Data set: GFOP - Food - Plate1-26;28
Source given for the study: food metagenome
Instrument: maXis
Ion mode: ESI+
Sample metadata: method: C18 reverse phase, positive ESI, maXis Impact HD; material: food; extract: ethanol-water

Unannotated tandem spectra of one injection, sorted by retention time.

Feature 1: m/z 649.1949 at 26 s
HIGH (>50%):
649.194
LOW (<10%):
333.084, 509.130, 145.050, 252.058, 337.106, 487.137, 365.105

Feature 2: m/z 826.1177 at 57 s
HIGH (>50%):
622.031
MID (10-50%):
188.071, 205.098
LOW (<10%):
623.028

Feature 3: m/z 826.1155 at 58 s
HIGH (>50%):
622.030
MID (10-50%):
188.072, 623.034, 205.099
LOW (<10%):
624.037, 203.053, 189.074

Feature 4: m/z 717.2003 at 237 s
HIGH (>50%):
717.200, 555.147
MID (10-50%):
556.149
LOW (<10%):
557.151, 552.139, 416.088

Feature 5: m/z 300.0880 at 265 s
HIGH (>50%):
147.044
MID (10-50%):
119.050, 148.047
LOW (<10%):
91.055

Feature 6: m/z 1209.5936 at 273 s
HIGH (>50%):
415.321, 577.374, 147.066
MID (10-50%):
309.118, 253.195, 271.206, 1209.587, 416.325, 397.310, 129.055, 578.378, 145.050, 163.061, 325.114, 273.097, 167.106, 254.199, 85.029, 723.431, 272.209
LOW (<10%):
471.170, 255.086

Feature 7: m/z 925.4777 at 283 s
HIGH (>50%):
925.475
MID (10-50%):
922.010
LOW (<10%):
923.013, 907.461, 908.474, 271.206

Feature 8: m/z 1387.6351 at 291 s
HIGH (>50%):
431.315, 413.305
MID (10-50%):
432.319, 309.119, 593.368, 414.309
LOW (<10%):
147.065, 325.112, 271.206, 594.374, 433.323, 755.419, 163.061, 395.295, 253.195, 129.055, 471.171, 575.356, 756.426, 145.048, 273.097, 739.422

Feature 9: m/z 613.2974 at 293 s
HIGH (>50%):
253.196, 271.206
MID (10-50%):
575.359, 593.369, 129.055, 145.050, 431.316, 85.029, 147.065, 433.259, 413.306, 254.198, 576.361, 127.039, 594.374, 272.210, 432.318, 157.101, 395.292, 163.059, 517.319
LOW (<10%):
434.264

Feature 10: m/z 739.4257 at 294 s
HIGH (>50%):
271.205, 431.317, 413.305
MID (10-50%):
432.318, 272.209, 355.264, 253.195, 414.308
LOW (<10%):
129.056, 254.202, 415.309, 433.327, 395.297, 269.188, 85.028, 113.062, 147.119, 396.291

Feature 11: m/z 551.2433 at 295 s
HIGH (>50%):
279.039, 326.139, 397.188, 253.195, 237.028, 368.168
MID (10-50%):
219.018, 397.691, 388.185, 261.029, 368.671, 254.198, 271.208, 85.029, 317.134, 551.242, 201.007, 145.049, 316.161, 321.049, 127.038, 413.310

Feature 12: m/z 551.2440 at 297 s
HIGH (>50%):
279.039, 326.140, 397.188, 253.195
MID (10-50%):
219.018, 237.029, 368.167, 261.029, 397.691, 254.201, 368.670, 85.030, 388.179, 201.009, 551.248, 145.050, 271.204, 388.688, 317.134, 129.055, 413.307, 321.052

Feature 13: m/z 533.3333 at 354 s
HIGH (>50%):
184.074
MID (10-50%):
261.220
LOW (<10%):
518.321, 104.109, 125.001, 335.252, 173.132, 353.274, 258.113, 109.102, 520.346

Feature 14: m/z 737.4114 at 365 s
HIGH (>50%):
411.289
MID (10-50%):
429.299, 412.295, 430.307, 285.188
LOW (<10%):
267.176, 447.238, 413.296, 591.351, 590.340, 589.341, 448.240

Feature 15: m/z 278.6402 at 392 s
HIGH (>50%):
184.074
MID (10-50%):
104.108, 216.978, 131.004, 228.977, 125.002, 136.932, 149.012, 172.955, 154.943, 112.988, 180.960, 86.099, 198.967, 210.969, 190.963
LOW (<10%):
95.085, 139.035, 258.040, 244.024, 105.113

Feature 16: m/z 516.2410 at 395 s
HIGH (>50%):
184.074, 460.216
MID (10-50%):
516.243, 104.106, 442.206, 362.237, 461.219
LOW (<10%):
154.941, 190.964, 350.239, 500.317, 86.097, 306.274, 363.245, 462.218, 443.215, 125.002, 172.947

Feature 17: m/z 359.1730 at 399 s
HIGH (>50%):
156.037
MID (10-50%):
149.012, 131.003, 158.998, 311.067, 293.054, 337.204, 228.055, 278.147, 167.023, 177.009, 191.024, 147.031
LOW (<10%):
165.041, 219.021, 97.032, 237.064, 297.046, 221.036, 98.980, 359.168, 95.086

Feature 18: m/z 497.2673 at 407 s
HIGH (>50%):
473.199, 457.233
MID (10-50%):
474.204, 337.275, 337.206
LOW (<10%):
458.239, 439.226, 455.189, 338.279, 195.005, 228.980, 120.968, 475.203, 417.171, 456.188

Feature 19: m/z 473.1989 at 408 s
HIGH (>50%):
337.275
MID (10-50%):
306.279, 473.200
LOW (<10%):
98.984, 155.012, 263.237, 121.102, 173.022, 81.071, 109.102, 123.117

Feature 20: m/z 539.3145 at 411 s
HIGH (>50%):
483.249
MID (10-50%):
104.108, 337.274, 146.982, 484.253, 502.329, 539.312, 473.198
LOW (<10%):
184.074, 337.206, 509.776, 86.098, 503.333, 240.101, 502.264, 338.279, 510.280

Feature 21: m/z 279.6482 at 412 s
HIGH (>50%):
184.074
MID (10-50%):
104.108, 198.970, 216.980, 180.959, 228.978, 131.002, 172.953, 149.012, 125.001, 133.065, 136.932, 112.991, 154.941, 162.947, 139.032, 190.966, 210.968, 86.098
LOW (<10%):
67.058, 81.072, 95.086

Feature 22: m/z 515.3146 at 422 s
HIGH (>50%):
459.249
MID (10-50%):
104.108, 313.274, 460.253, 146.982, 478.330
LOW (<10%):
515.314, 86.097, 184.074, 485.777, 314.278

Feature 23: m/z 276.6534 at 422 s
HIGH (>50%):
184.074, 104.108
MID (10-50%):
216.978, 180.959, 125.001, 112.990, 228.978, 172.953, 198.968, 131.004, 154.940, 136.932, 167.087, 210.966, 178.081, 149.013
LOW (<10%):
162.950, 190.963, 118.921, 195.085, 217.985, 139.035

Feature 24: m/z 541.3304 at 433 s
HIGH (>50%):
539.321
MID (10-50%):
485.264, 104.108
LOW (<10%):
541.326, 184.073, 339.291, 486.270, 337.206, 504.347, 146.983

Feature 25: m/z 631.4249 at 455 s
HIGH (>50%):
353.201
MID (10-50%):
371.212, 354.204, 335.192, 271.121, 631.423
LOW (<10%):
337.105, 269.108, 372.213, 287.118, 336.196

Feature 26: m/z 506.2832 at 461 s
HIGH (>50%):
353.202, 335.191
MID (10-50%):
281.144, 336.197, 335.262, 421.220

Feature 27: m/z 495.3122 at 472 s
HIGH (>50%):
184.075, 155.012, 341.304
MID (10-50%):
184.167, 495.305

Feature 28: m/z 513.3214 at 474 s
HIGH (>50%):
341.305
MID (10-50%):
342.311
LOW (<10%):
267.269, 343.308, 155.009, 98.983, 247.061

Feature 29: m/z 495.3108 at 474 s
HIGH (>50%):
170.155, 184.076
MID (10-50%):
495.312, 171.160, 310.312, 242.292

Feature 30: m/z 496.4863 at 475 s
HIGH (>50%):
170.155, 494.567, 496.483
MID (10-50%):
184.074, 184.170, 171.159
LOW (<10%):
310.310, 104.106, 478.341, 337.211, 270.315

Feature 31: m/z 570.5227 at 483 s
HIGH (>50%):
570.523, 200.166
LOW (<10%):
201.170, 354.337, 288.269, 428.426

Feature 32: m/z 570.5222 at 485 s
HIGH (>50%):
570.523
MID (10-50%):
200.166
LOW (<10%):
201.170, 354.339, 182.157

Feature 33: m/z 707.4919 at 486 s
HIGH (>50%):
707.495
LOW (<10%):
291.238, 184.074, 705.489

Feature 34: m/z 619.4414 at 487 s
HIGH (>50%):
619.441, 540.008
MID (10-50%):
477.991, 558.017, 475.996, 393.973, 455.991
LOW (<10%):
415.974, 413.978, 541.012, 331.953, 351.962, 289.945, 353.956, 457.988, 602.026, 291.941, 395.967, 373.963

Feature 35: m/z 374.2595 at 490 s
HIGH (>50%):
337.206
MID (10-50%):
149.014, 338.210, 319.198, 131.001, 167.023, 355.218, 197.119, 95.087
LOW (<10%):
206.127, 123.116, 109.103, 245.226, 356.217, 339.209, 337.277, 320.200, 119.086, 263.245, 147.118, 81.072, 93.072

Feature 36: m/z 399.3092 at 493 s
HIGH (>50%):
399.309
MID (10-50%):
175.017, 231.080
LOW (<10%):
311.299, 339.217

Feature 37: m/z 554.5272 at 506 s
HIGH (>50%):
554.528, 184.171
LOW (<10%):
170.157, 185.173, 552.512, 354.340, 154.125, 537.491, 536.528, 127.113, 200.163, 171.161, 182.155

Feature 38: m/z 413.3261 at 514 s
HIGH (>50%):
413.326
MID (10-50%):
337.207
LOW (<10%):
339.219, 357.233, 340.222, 163.016, 338.213, 341.236

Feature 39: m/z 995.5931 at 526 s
HIGH (>50%):
995.595
LOW (<10%):
699.360, 993.549, 279.229, 603.542, 353.274, 749.504, 833.539

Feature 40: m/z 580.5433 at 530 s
HIGH (>50%):
580.543, 182.155
MID (10-50%):
578.526
LOW (<10%):
183.158, 382.370, 180.135, 577.525, 456.453, 439.424, 397.370, 339.226

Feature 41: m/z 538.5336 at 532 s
HIGH (>50%):
538.533, 184.170
MID (10-50%):
536.579
LOW (<10%):
338.344, 185.173, 397.372, 395.400, 412.436, 339.349, 521.503, 170.157, 398.370, 282.279, 520.534

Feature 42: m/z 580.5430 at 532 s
HIGH (>50%):
580.542, 182.154
MID (10-50%):
578.524
LOW (<10%):
183.158, 180.137, 382.366, 577.519, 184.074, 563.528, 95.087, 562.528, 397.370, 564.510, 456.450, 149.135

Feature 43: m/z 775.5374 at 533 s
HIGH (>50%):
340.285
MID (10-50%):
337.274, 198.151, 613.482, 195.005, 306.280, 338.273, 322.275, 259.204, 341.290, 184.075, 614.489, 615.493, 333.247
LOW (<10%):
595.477, 238.180, 335.260, 308.297, 631.574, 199.153, 339.282, 241.194

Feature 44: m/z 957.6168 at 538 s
HIGH (>50%):
337.275, 615.500, 335.260
MID (10-50%):
616.503, 261.223, 597.490, 338.279, 336.263, 598.493
LOW (<10%):
617.505, 339.286, 263.239, 243.212, 353.270, 259.208, 163.149, 149.134, 333.246, 262.226

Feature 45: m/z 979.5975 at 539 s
HIGH (>50%):
979.600
LOW (<10%):
306.281, 575.504, 683.362, 282.282, 337.273, 308.298, 616.509, 304.263, 577.516, 335.258, 338.277, 283.286, 699.353, 355.288, 599.501, 299.262, 353.266, 498.292, 576.503, 617.516, 578.528

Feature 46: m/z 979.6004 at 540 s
HIGH (>50%):
979.600
LOW (<10%):
306.280, 575.506, 337.274, 308.296, 282.281, 304.264, 617.515, 599.504, 699.362, 339.290, 683.362, 635.529, 577.518, 576.510, 336.263, 616.502, 684.362, 817.550, 355.291, 335.262, 700.376

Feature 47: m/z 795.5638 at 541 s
HIGH (>50%):
184.075
MID (10-50%):
337.276, 335.259, 196.073, 793.574
LOW (<10%):
615.501, 792.571, 261.223, 616.508, 659.603, 338.281, 778.539, 598.488, 793.495, 243.211, 263.237, 135.119, 597.492, 336.262, 185.072

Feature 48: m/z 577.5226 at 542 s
HIGH (>50%):
184.172, 184.075, 577.520
MID (10-50%):
182.155, 104.108, 382.368
LOW (<10%):
456.462, 562.430, 397.371, 239.240

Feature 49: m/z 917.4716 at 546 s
HIGH (>50%):
163.040
MID (10-50%):
737.429, 738.433, 164.043
LOW (<10%):
399.107, 135.044

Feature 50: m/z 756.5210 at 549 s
HIGH (>50%):
184.074
MID (10-50%):
597.490, 163.040, 598.494, 306.281
LOW (<10%):
599.494, 185.077, 164.046, 317.250, 337.274, 737.427

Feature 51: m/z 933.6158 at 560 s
HIGH (>50%):
313.275, 335.260
MID (10-50%):
261.221, 573.490, 591.499, 336.263, 314.278, 177.056, 592.503, 574.493, 163.041, 337.273, 262.226
LOW (<10%):
243.212, 353.269, 317.251, 239.239, 751.438, 593.503, 737.426, 356.110, 149.130

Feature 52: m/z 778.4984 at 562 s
HIGH (>50%):
455.219
MID (10-50%):
457.234, 184.074, 760.492, 456.221, 761.498, 458.240
LOW (<10%):
424.221, 426.241, 335.257, 120.967, 603.529, 778.494, 146.983, 313.275, 604.548, 617.504, 723.494, 761.443

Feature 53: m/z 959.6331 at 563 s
HIGH (>50%):
339.291, 335.260
MID (10-50%):
617.517, 261.222, 599.507, 340.295, 618.521, 336.263, 956.602, 955.599, 600.509
LOW (<10%):
337.271, 957.602, 262.223, 243.211, 353.272, 619.522, 317.249, 265.253, 149.132, 341.296, 277.219

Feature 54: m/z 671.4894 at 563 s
HIGH (>50%):
671.485
LOW (<10%):
669.459, 575.500, 375.248, 669.957, 577.526, 576.493, 669.401, 313.278

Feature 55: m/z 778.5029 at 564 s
HIGH (>50%):
457.233, 455.220, 184.074
MID (10-50%):
760.490, 313.277, 458.237, 761.498, 456.221
LOW (<10%):
195.003, 603.537, 426.241, 617.517, 337.277, 120.967, 424.225, 778.507, 618.517, 437.211, 459.241, 339.287, 306.280, 353.271

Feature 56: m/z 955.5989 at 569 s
HIGH (>50%):
955.597, 337.275
MID (10-50%):
615.502, 353.271, 261.221, 335.261, 279.234, 616.506, 184.074, 282.281, 953.467
LOW (<10%):
777.553, 243.214, 338.280, 262.224, 953.578, 354.269, 336.262, 575.503, 617.506, 633.511, 149.133

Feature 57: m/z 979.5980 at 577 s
HIGH (>50%):
979.598
LOW (<10%):
306.281, 699.355, 575.505, 282.282, 304.265, 573.494, 700.357, 308.295, 577.522, 262.225, 261.219, 539.291, 307.285, 353.269, 599.504, 263.240, 354.275, 817.544, 576.518, 305.269, 574.496

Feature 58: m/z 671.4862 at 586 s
HIGH (>50%):
671.489
LOW (<10%):
669.429, 669.933, 319.223, 575.503, 338.342, 375.252, 577.528, 376.254, 320.222, 135.118, 321.317, 335.258, 646.939, 155.011, 313.271, 576.513

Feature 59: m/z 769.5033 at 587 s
HIGH (>50%):
184.074
MID (10-50%):
337.274, 335.259, 195.005, 597.491, 336.263, 756.557
LOW (<10%):
338.276, 577.520, 261.224, 631.567, 598.486, 765.651, 243.212, 196.073, 766.646, 578.529, 317.250, 109.102, 767.486

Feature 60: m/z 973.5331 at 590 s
HIGH (>50%):
163.040
MID (10-50%):
793.490, 794.495
LOW (<10%):
399.109, 164.043, 237.076, 795.495

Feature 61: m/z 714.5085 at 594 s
HIGH (>50%):
304.265
MID (10-50%):
305.266, 282.280, 313.276
LOW (<10%):
575.512, 314.279, 711.437, 577.520

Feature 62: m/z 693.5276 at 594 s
HIGH (>50%):
693.529
MID (10-50%):
691.513
LOW (<10%):
599.505, 690.784, 597.491, 691.774, 304.261, 339.258, 691.422, 600.510, 395.275, 340.250

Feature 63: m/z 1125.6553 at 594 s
HIGH (>50%):
1125.656
LOW (<10%):
618.515, 337.273, 338.279, 846.424, 845.411, 335.262, 184.072
